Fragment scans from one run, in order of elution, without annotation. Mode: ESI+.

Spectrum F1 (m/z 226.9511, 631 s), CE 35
  90.962 / 8
  158.955 / 100

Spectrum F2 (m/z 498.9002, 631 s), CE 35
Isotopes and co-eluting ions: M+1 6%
  226.853 / 11
  362.715 / 54
  430.846 / 100

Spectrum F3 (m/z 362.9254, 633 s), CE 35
  158.938 / 3
  226.920 / 100
  294.911 / 1

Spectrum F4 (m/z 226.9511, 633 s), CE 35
  90.842 / 8
  158.833 / 100

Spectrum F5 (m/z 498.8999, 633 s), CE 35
  226.999 / 11
  362.840 / 57
  430.831 / 100

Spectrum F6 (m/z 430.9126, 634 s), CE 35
  226.914 / 15
  294.797 / 14
  362.769 / 100

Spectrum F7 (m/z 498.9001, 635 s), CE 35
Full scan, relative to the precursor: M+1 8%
  226.880 / 12
  362.768 / 60
  430.816 / 100

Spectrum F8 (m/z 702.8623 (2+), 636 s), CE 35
  226.996 / 2
  362.819 / 5
  430.818 / 44
  498.166 / 2
  498.790 / 12
  566.713 / 100
  634.729 / 32
  838.516 / 1
  974.275 / 2
  1042.479 / 1

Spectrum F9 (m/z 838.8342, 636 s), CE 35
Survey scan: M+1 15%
  430.825 / 8
  498.685 / 3
  566.772 / 34
  634.639 / 13
  702.538 / 100
  770.527 / 43

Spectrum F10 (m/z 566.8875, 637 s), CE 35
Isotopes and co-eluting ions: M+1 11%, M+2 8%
  226.888 / 2
  362.847 / 11
  430.776 / 100
  498.781 / 13

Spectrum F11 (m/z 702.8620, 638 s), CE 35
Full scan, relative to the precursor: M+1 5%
  226.913 / 1
  362.746 / 3
  430.760 / 51
  498.734 / 8
  566.741 / 100
  634.676 / 37

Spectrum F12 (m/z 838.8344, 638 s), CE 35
  362.740 / 1
  430.783 / 11
  498.490 / 2
  566.689 / 26
  634.649 / 16
  702.534 / 100
  770.582 / 40

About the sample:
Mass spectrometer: LTQ-FT (Thermo Fisher Scientific)
Run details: blank injection
Dataset: LC-MS analysis of parsley
